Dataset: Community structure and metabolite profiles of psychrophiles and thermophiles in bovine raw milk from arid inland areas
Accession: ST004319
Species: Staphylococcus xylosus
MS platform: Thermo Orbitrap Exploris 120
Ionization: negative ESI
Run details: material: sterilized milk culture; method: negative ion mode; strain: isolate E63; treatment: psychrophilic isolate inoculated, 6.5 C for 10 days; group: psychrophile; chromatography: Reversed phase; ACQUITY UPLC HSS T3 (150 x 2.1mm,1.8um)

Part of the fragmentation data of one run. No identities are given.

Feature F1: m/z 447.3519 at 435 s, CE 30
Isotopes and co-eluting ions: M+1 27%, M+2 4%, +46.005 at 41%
moz <- c(447.3527, 269.0345, 96.9603, 270.0338, 225.0081, 401.1311)
abundance <- c(100, 10, 3, 1, 1, 1)

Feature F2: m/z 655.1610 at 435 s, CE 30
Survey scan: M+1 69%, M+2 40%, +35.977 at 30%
moz <- c(390.9660, 389.9692, 388.9681, 355.3223, 398.3642, 410.3659, 309.3138, 505.0538, 91.0224, 354.3394)
abundance <- c(100, 83, 74, 71, 65, 45, 37, 37, 26, 24)

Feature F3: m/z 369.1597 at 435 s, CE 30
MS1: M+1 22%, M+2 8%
moz <- c(168.9897, 323.3331, 83.0503, 118.9931, 323.1564, 351.2917, 218.9872, 88.0340)
abundance <- c(100, 74, 30, 22, 19, 17, 13, 7)

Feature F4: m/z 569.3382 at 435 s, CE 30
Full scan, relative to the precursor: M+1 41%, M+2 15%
moz <- c(392.2372, 393.2351, 391.2348, 525.3292, 394.2345, 524.3337, 506.3273, 507.3229, 391.1697)
abundance <- c(100, 83, 62, 6, 5, 5, 4, 4, 3)

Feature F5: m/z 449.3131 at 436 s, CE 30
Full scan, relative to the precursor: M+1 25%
moz <- c(391.2160, 96.9607, 271.0338, 307.2120)
abundance <- c(100, 58, 36, 23)

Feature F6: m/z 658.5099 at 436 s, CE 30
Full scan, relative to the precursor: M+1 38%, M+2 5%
moz <- c(658.5090, 96.9604, 317.2161, 598.4509, 116.9290)
abundance <- c(100, 7, 2, 1, 1)

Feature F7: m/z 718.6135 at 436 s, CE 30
moz <- c(116.9288, 253.2178, 254.2214, 682.6387, 255.2334, 383.3553, 152.9962, 426.3958, 683.6418, 267.2344)
abundance <- c(100, 76, 45, 41, 15, 11, 10, 10, 10, 6)

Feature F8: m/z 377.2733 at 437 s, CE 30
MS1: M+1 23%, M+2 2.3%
moz <- c(72.6574, 112.2200, 150.4718, 61.9099, 187.7525, 102.7779, 184.9485, 84.6680)
abundance <- c(100, 93, 90, 88, 84, 81, 75, 69)

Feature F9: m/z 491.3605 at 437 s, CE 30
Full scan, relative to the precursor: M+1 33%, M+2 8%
moz <- c(433.2642, 434.2663, 331.2692)
abundance <- c(100, 11, 3)

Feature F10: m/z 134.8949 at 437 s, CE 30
moz <- c(134.8951, 102.9294)
abundance <- c(100, 1)

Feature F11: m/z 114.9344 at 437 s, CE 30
moz <- c(114.9344, 97.9315)
abundance <- c(100, 2)

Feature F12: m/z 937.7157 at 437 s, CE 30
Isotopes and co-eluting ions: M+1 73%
moz <- c(116.9289, 541.2118, 279.2332, 526.1853, 100.9343, 627.2640, 682.6482, 117.9295)
abundance <- c(100, 17, 17, 13, 12, 8, 7, 6)

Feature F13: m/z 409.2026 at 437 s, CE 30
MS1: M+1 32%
moz <- c(391.2352, 409.1995, 273.0763, 392.2372, 312.1390, 284.1433, 272.0956, 391.1697)
abundance <- c(100, 96, 16, 10, 8, 5, 3, 3)

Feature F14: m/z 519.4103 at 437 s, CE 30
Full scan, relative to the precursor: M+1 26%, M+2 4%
moz <- c(519.4097, 96.9604, 341.0742, 383.1213)
abundance <- c(100, 2, 2, 1)

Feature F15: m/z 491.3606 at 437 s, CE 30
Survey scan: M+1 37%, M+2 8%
moz <- c(435.2649, 434.2665, 436.2643, 151.7206, 70.3403)
abundance <- c(100, 41, 8, 6, 6)

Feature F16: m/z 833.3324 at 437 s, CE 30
moz <- c(281.2492, 116.9289, 283.2647, 282.2526, 772.6412, 284.2683, 168.0435, 99.9261, 508.3406, 117.9294)
abundance <- c(100, 86, 35, 17, 12, 7, 6, 4, 4, 4)

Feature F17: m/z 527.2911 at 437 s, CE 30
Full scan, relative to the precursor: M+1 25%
moz <- c(391.2353, 392.2375, 116.9286, 481.2897, 394.2365, 393.2375, 395.2398, 465.2534, 433.2705, 463.2800)
abundance <- c(100, 13, 13, 7, 6, 5, 3, 3, 3, 2)

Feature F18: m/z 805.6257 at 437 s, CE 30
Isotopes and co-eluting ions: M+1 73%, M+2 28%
moz <- c(627.5227, 628.5248, 281.2495, 255.2334, 282.2527, 759.6202, 116.9292, 503.0554)
abundance <- c(100, 20, 11, 6, 6, 5, 3, 2)

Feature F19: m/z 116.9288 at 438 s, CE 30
moz <- c(116.9289, 99.9260)
abundance <- c(100, 2)

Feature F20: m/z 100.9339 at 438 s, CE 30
moz <- c(100.9339, 73.0297)
abundance <- c(100, 1)

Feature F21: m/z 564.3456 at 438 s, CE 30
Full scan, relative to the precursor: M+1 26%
moz <- c(564.3453, 163.0404, 169.0353)
abundance <- c(100, 2, 1)

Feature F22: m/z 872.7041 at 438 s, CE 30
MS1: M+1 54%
moz <- c(872.7044, 96.9694, 96.9603, 116.9290, 705.5060, 501.3625, 645.5311, 97.0805, 225.0062, 740.3441)
abundance <- c(100, 5, 4, 3, 3, 1, 1, 1, 1, 1)

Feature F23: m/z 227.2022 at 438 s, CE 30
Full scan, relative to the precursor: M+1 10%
moz <- c(227.2022)
abundance <- c(100)

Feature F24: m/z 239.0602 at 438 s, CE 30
moz <- c(223.0288, 91.0224, 224.0292)
abundance <- c(100, 6, 6)

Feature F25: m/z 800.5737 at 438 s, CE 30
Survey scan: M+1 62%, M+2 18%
moz <- c(116.9289, 117.9289, 99.9260)
abundance <- c(100, 5, 4)

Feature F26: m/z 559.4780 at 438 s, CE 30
moz <- c(227.2022, 228.2057, 391.2365)
abundance <- c(100, 5, 3)

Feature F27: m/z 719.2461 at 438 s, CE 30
moz <- c(116.9289, 253.2178, 682.6384, 254.2211, 255.2336, 683.6389, 383.3533, 241.2169, 267.2328, 152.9957)
abundance <- c(100, 40, 23, 21, 12, 10, 6, 6, 6, 5)

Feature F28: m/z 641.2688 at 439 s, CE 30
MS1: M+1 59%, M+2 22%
moz <- c(116.9289, 463.2751, 505.3224, 117.9294, 508.3243, 471.2126, 506.3246, 464.2777, 470.2126, 507.3203)
abundance <- c(100, 23, 19, 4, 3, 3, 3, 2, 2, 2)

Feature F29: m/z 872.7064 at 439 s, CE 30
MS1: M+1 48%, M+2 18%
moz <- c(872.7042, 96.9694, 96.9603, 705.5033, 116.9290, 645.5346, 97.0808, 529.3931, 501.3618, 97.0666)
abundance <- c(100, 5, 4, 3, 3, 1, 1, 1, 1, 1)

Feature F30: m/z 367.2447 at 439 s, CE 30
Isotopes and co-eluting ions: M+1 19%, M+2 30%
moz <- c(323.2948, 350.2859, 276.3152)
abundance <- c(100, 89, 78)

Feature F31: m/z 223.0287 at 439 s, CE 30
moz <- c(223.0288, 222.9713, 223.0868, 223.0747, 222.9535)
abundance <- c(100, 1, 1, 1, 1)

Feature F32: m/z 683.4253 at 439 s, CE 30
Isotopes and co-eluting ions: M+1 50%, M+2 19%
moz <- c(505.3218, 383.3540, 426.3961, 337.3485, 438.3963, 255.2334, 267.2336, 384.3575, 382.3700, 506.3233)
abundance <- c(100, 59, 43, 31, 29, 18, 18, 17, 15, 14)

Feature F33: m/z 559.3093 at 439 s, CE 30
moz <- c(227.2023, 391.2341, 228.2050)
abundance <- c(100, 7, 3)

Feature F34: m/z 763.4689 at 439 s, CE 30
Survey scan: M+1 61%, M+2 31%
moz <- c(116.9289, 627.5225, 585.2978, 255.2350, 628.5242, 117.9296, 630.5266, 583.2997, 99.9264, 584.3082)
abundance <- c(100, 32, 8, 6, 4, 3, 3, 3, 3, 3)

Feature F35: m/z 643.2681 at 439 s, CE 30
moz <- c(511.1692, 116.9289, 117.9292, 464.2764, 512.1669, 506.3237, 465.2735, 625.2544, 507.3173, 505.3239)
abundance <- c(100, 65, 17, 16, 13, 11, 11, 7, 6, 4)

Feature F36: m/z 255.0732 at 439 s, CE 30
moz <- c(123.5378, 85.4794)
abundance <- c(100, 96)

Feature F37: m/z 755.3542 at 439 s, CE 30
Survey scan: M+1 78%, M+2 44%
moz <- c(116.9288, 339.3273, 279.2333, 152.9965, 585.2999, 584.2940, 423.4234, 340.3313, 586.2994, 309.2804)
abundance <- c(100, 41, 29, 22, 18, 15, 14, 13, 10, 6)

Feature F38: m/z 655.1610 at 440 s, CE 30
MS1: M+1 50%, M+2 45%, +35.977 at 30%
moz <- c(355.3221, 390.9662, 389.9684, 388.9681, 398.3647, 410.3651, 309.3168, 505.0540, 267.2335, 354.3385)
abundance <- c(100, 98, 84, 77, 72, 52, 46, 37, 32, 30)

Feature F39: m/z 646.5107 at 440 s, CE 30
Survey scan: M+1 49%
moz <- c(646.5104, 627.5217, 628.5252, 255.2330, 96.9603, 469.2126, 152.9960, 583.3001, 514.1724, 116.9289)
abundance <- c(100, 8, 8, 6, 5, 4, 2, 2, 1, 1)

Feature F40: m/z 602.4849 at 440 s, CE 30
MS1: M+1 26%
moz <- c(602.4834, 66.9440, 512.1704, 67.0554, 192.9769, 96.0021)
abundance <- c(100, 4, 1, 1, 1, 1)

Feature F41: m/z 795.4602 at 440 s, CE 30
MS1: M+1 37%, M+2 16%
moz <- c(116.9288, 117.9291, 99.9258)
abundance <- c(100, 6, 3)

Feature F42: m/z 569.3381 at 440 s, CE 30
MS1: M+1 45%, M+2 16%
moz <- c(391.2349, 392.2373, 523.3332, 505.3227)
abundance <- c(100, 11, 5, 3)

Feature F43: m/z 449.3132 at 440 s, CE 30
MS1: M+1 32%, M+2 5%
moz <- c(391.2163, 271.0343, 307.2144, 96.9599, 248.2868, 315.7023)
abundance <- c(100, 89, 65, 63, 50, 47)

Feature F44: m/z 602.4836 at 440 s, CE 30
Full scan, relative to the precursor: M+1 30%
moz <- c(602.4837, 66.9440, 512.1696, 80.9651)
abundance <- c(100, 4, 1, 1)

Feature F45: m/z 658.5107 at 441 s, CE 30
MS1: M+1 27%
moz <- c(658.5094, 96.9604, 116.9288, 255.2334)
abundance <- c(100, 6, 3, 1)

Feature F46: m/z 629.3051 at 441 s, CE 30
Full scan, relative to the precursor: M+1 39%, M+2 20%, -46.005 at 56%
moz <- c(583.2994, 461.0990, 584.3011, 462.0996, 575.1877, 267.2343, 583.1780)
abundance <- c(100, 53, 20, 11, 3, 3, 3)

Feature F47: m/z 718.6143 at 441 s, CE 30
moz <- c(116.9289, 253.2178, 682.6366, 254.2212, 383.3532, 255.2329, 683.6381, 152.9969, 628.5267, 438.3988)
abundance <- c(100, 53, 39, 28, 9, 9, 9, 6, 6, 5)

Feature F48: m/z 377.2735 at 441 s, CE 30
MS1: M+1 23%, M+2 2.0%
moz <- c(231.4512, 127.5038, 52.7160, 105.5781, 170.8780, 55.4858, 128.7833, 56.0903)
abundance <- c(100, 99, 98, 96, 96, 93, 85, 85)

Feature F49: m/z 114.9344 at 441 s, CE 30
moz <- c(114.9345, 97.9315)
abundance <- c(100, 2)

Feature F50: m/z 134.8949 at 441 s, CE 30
moz <- c(134.8951, 102.9296)
abundance <- c(100, 1)

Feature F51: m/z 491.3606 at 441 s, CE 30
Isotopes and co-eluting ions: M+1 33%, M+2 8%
moz <- c(433.2644, 434.2663, 331.2699, 445.3542)
abundance <- c(100, 12, 2, 2)

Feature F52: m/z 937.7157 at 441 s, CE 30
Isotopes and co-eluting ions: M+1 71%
moz <- c(116.9289, 541.2111, 100.9342, 279.2335, 526.1880, 99.9261, 255.2340, 682.6398, 651.2250, 540.2062)
abundance <- c(100, 16, 13, 11, 8, 8, 7, 6, 5, 5)

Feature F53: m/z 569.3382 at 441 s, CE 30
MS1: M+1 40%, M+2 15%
moz <- c(392.2375, 393.2351, 391.2348, 394.2376, 525.3325, 507.3224, 524.3356, 506.3246, 391.1691)
abundance <- c(100, 83, 63, 6, 5, 4, 4, 3, 3)

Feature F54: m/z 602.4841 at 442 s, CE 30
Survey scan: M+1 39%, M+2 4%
moz <- c(602.4839, 67.0556, 66.9441)
abundance <- c(100, 5, 4)

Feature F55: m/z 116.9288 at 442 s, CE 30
moz <- c(116.9289, 99.9261)
abundance <- c(100, 2)

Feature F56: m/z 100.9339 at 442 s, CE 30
moz <- c(100.9339, 63.9729, 69.9413)
abundance <- c(100, 1, 1)

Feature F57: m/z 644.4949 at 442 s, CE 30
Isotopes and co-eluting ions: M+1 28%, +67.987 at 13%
moz <- c(644.4942, 512.1709, 627.5232, 511.1696, 116.9290, 513.1689, 626.2583, 117.9290, 378.2710, 508.3158)
abundance <- c(100, 12, 7, 5, 4, 3, 1, 1, 1, 1)

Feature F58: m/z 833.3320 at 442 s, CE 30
moz <- c(116.9289, 281.2492, 283.2647, 282.2528, 772.6354, 117.9287, 168.0434, 99.9261, 284.2679, 508.3399)
abundance <- c(100, 83, 31, 16, 8, 5, 5, 5, 5, 4)

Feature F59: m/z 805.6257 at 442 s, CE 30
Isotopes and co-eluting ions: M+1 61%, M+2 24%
moz <- c(627.5228, 628.5244, 281.2494, 759.6173, 282.2533, 255.2332, 503.0557, 116.9286, 505.0561)
abundance <- c(100, 18, 8, 5, 5, 5, 2, 2, 2)

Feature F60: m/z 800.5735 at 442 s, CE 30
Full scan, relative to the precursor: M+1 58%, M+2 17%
moz <- c(116.9288, 117.9289, 99.9260)
abundance <- c(100, 5, 4)

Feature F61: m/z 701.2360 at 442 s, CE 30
moz <- c(116.9288, 654.6055, 281.2491, 655.6103, 355.3224, 655.3384, 283.2651, 255.2331, 398.3634, 410.3640)
abundance <- c(100, 63, 39, 30, 24, 23, 20, 15, 14, 14)

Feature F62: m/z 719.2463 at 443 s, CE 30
moz <- c(116.9288, 253.2178, 682.6371, 254.2214, 255.2333, 683.6401, 383.3535, 117.9290, 241.2177, 267.2338)
abundance <- c(100, 28, 22, 12, 9, 9, 5, 4, 4, 4)

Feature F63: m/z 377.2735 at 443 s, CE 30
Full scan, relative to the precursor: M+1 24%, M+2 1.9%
moz <- c(314.9735, 257.2404, 283.2638, 277.1173)
abundance <- c(100, 92, 87, 73)

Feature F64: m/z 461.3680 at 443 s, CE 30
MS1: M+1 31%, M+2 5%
moz <- c(461.3684, 96.9603, 405.2334, 330.0033, 329.0016, 348.0110, 311.9917, 436.1173)
abundance <- c(100, 6, 2, 1, 1, 1, 1, 1)

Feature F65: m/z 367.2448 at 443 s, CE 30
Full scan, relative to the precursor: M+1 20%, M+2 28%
moz <- c(91.5749, 118.7755, 74.5167)
abundance <- c(100, 99, 92)

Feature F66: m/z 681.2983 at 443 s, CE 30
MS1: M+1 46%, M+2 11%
moz <- c(653.3031, 681.2968, 383.3538, 426.3941, 78.9592, 438.3940, 285.1269, 337.3476, 654.3150, 447.1364)
abundance <- c(100, 89, 57, 36, 32, 28, 24, 22, 16, 14)

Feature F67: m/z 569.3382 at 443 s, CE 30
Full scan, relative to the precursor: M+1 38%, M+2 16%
moz <- c(392.2375, 393.2349, 391.2350, 394.2353, 525.3336, 524.3375, 507.3202, 506.3250, 391.1686, 526.3371)
abundance <- c(100, 87, 65, 7, 6, 5, 5, 4, 2, 2)

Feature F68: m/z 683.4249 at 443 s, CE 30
moz <- c(505.3218, 383.3538, 426.3960, 438.3961, 337.3485, 506.3238, 267.2336, 255.2335, 384.3574, 382.3699)
abundance <- c(100, 48, 35, 26, 22, 15, 14, 14, 13, 13)

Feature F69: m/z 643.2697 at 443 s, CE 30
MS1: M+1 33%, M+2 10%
moz <- c(511.1687, 116.9289, 512.1705, 464.2762, 117.9292, 465.2742, 506.3223, 625.2575, 507.3258, 505.3235)
abundance <- c(100, 68, 17, 16, 14, 11, 10, 8, 6, 6)

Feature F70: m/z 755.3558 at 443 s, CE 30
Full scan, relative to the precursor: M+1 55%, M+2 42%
moz <- c(116.9288, 339.3282, 279.2322, 584.3016, 152.9963, 585.2998, 423.4232, 586.3033, 340.3315, 423.3300)
abundance <- c(100, 30, 20, 15, 15, 15, 11, 8, 8, 7)

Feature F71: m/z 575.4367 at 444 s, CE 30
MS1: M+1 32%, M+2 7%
moz <- c(241.2178, 242.2213, 333.2112, 334.2146)
abundance <- c(100, 27, 23, 8)

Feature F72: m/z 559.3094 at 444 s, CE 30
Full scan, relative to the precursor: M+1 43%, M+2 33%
moz <- c(391.2383, 227.2023, 515.2812, 292.9758, 96.9600, 116.9281, 63.8915, 361.8989, 118.0346, 262.7125)
abundance <- c(100, 65, 40, 35, 33, 28, 20, 19, 19, 18)

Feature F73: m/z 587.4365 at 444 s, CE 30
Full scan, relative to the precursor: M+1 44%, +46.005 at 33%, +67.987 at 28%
moz <- c(253.2178, 333.2108, 255.2335, 254.2217, 541.2510)
abundance <- c(100, 27, 8, 7, 6)

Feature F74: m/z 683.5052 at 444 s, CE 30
moz <- c(683.5069, 505.3215, 383.3538, 426.3962, 506.3239, 438.3957, 337.3485, 384.3571, 255.2336, 427.4004)
abundance <- c(100, 74, 29, 19, 16, 15, 14, 10, 9, 8)

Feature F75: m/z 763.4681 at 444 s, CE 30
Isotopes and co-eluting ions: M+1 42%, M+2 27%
moz <- c(116.9288, 627.5215, 585.2961, 255.2338, 628.5255, 117.9294, 630.5269, 584.2985, 269.2486, 554.5179)
abundance <- c(100, 28, 9, 6, 5, 5, 5, 5, 3, 3)

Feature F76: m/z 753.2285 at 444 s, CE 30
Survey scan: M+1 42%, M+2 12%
moz <- c(583.2988, 116.9288, 584.3011, 585.2994, 339.3272, 152.9959, 277.2187, 706.5049, 698.3915, 699.3864)
abundance <- c(100, 98, 92, 50, 38, 19, 16, 15, 12, 8)

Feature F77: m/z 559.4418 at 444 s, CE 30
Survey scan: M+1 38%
moz <- c(559.4415, 391.2343, 227.2032, 96.9602, 515.2877, 79.9576, 281.2854, 299.9512, 205.0993)
abundance <- c(100, 2, 1, 1, 1, 1, 1, 1, 1)

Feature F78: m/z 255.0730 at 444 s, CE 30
moz <- c(247.1179, 240.0889)
abundance <- c(100, 91)

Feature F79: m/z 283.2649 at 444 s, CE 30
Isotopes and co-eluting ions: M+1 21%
moz <- c(283.2650, 282.2517)
abundance <- c(100, 2)

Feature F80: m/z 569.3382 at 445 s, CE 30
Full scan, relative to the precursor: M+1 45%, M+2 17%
moz <- c(392.2374, 393.2350, 391.2352, 394.2361, 525.3328, 524.3348, 507.3235, 506.3240, 96.9605)
abundance <- c(100, 82, 62, 6, 6, 4, 4, 3, 2)

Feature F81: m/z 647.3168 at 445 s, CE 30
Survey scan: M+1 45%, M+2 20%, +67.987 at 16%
moz <- c(255.2335, 469.2129, 628.5236, 152.9959, 583.3010, 629.5232, 116.9294, 78.9592, 391.2273, 584.3029)
abundance <- c(100, 52, 46, 34, 26, 21, 17, 10, 9, 8)

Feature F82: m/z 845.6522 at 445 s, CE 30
moz <- c(116.9289, 785.6511, 117.9293, 713.0379, 168.0435, 281.2498, 99.9263, 786.6634, 714.0496, 603.0471)
abundance <- c(100, 16, 9, 6, 5, 5, 4, 3, 3, 2)

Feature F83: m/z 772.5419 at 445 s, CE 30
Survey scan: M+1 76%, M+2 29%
moz <- c(116.9288, 281.2492, 117.9289, 196.8953, 640.9996, 99.9261, 277.2182)
abundance <- c(100, 12, 7, 6, 3, 3, 2)

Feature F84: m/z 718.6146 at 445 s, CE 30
moz <- c(116.9289, 253.2179, 682.6359, 254.2209, 255.2331, 383.3520, 683.6442, 628.5276, 152.9962, 426.3963)
abundance <- c(100, 37, 30, 23, 12, 9, 7, 6, 5, 5)

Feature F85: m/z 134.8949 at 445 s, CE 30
moz <- c(134.8950, 102.9295)
abundance <- c(100, 1)

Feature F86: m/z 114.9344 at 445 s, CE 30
moz <- c(114.9344, 97.9316)
abundance <- c(100, 2)

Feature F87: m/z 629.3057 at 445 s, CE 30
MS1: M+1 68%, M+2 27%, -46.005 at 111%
moz <- c(583.2993, 461.0987, 584.3007, 462.1006, 575.1858, 583.1786, 116.9284, 582.5532)
abundance <- c(100, 55, 19, 11, 4, 3, 3, 3)

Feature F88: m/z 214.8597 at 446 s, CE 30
moz <- c(214.8598, 197.8569, 116.9288, 114.9348, 134.0080, 196.7866, 91.0709)
abundance <- c(100, 96, 22, 22, 7, 4, 3)

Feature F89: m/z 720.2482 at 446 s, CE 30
moz <- c(116.9288, 253.2180, 117.9289, 255.2330, 683.6408, 682.6384, 241.2174, 152.9967, 267.2342, 254.2217)
abundance <- c(100, 19, 18, 15, 13, 10, 8, 5, 5, 5)

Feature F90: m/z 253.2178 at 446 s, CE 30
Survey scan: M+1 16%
moz <- c(253.2178)
abundance <- c(100)

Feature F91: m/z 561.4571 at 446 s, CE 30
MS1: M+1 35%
moz <- c(561.4563, 383.1214, 384.1236, 96.9604, 180.8909, 391.2365)
abundance <- c(100, 8, 2, 1, 1, 1)

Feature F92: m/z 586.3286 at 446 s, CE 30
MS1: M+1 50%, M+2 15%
moz <- c(253.2178, 61.9885, 254.2211, 541.2521, 333.2102)
abundance <- c(100, 63, 15, 6, 3)

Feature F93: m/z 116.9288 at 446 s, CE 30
moz <- c(116.9289, 99.9261)
abundance <- c(100, 2)

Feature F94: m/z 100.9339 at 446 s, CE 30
moz <- c(100.9339, 73.0297, 56.9021)
abundance <- c(100, 1, 1)

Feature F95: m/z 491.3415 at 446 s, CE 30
moz <- c(433.2642, 434.2667)
abundance <- c(100, 12)

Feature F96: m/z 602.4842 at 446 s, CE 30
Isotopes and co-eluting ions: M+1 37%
moz <- c(602.4837, 241.2175, 66.9441, 512.1695, 80.8776, 356.1812)
abundance <- c(100, 11, 4, 2, 1, 1)

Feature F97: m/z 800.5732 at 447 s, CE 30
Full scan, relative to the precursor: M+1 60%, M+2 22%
moz <- c(116.9288, 117.9289, 99.9260)
abundance <- c(100, 5, 4)

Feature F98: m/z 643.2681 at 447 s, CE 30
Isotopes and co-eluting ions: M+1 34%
moz <- c(511.1694, 116.9288, 117.9290, 512.1704, 464.2758, 625.2598, 465.2748, 118.9279, 506.3248, 463.2748)
abundance <- c(100, 76, 18, 17, 10, 7, 7, 6, 6, 6)

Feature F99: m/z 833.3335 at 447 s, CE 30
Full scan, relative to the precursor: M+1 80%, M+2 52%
moz <- c(116.9289, 281.2495, 283.2649, 282.2530, 117.9291, 772.6460, 99.9260, 284.2692, 114.9344, 168.0434)
abundance <- c(100, 48, 16, 9, 5, 5, 4, 4, 3, 3)

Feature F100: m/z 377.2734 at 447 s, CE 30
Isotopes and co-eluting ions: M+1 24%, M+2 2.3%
moz <- c(100.3309, 54.5130)
abundance <- c(100, 91)
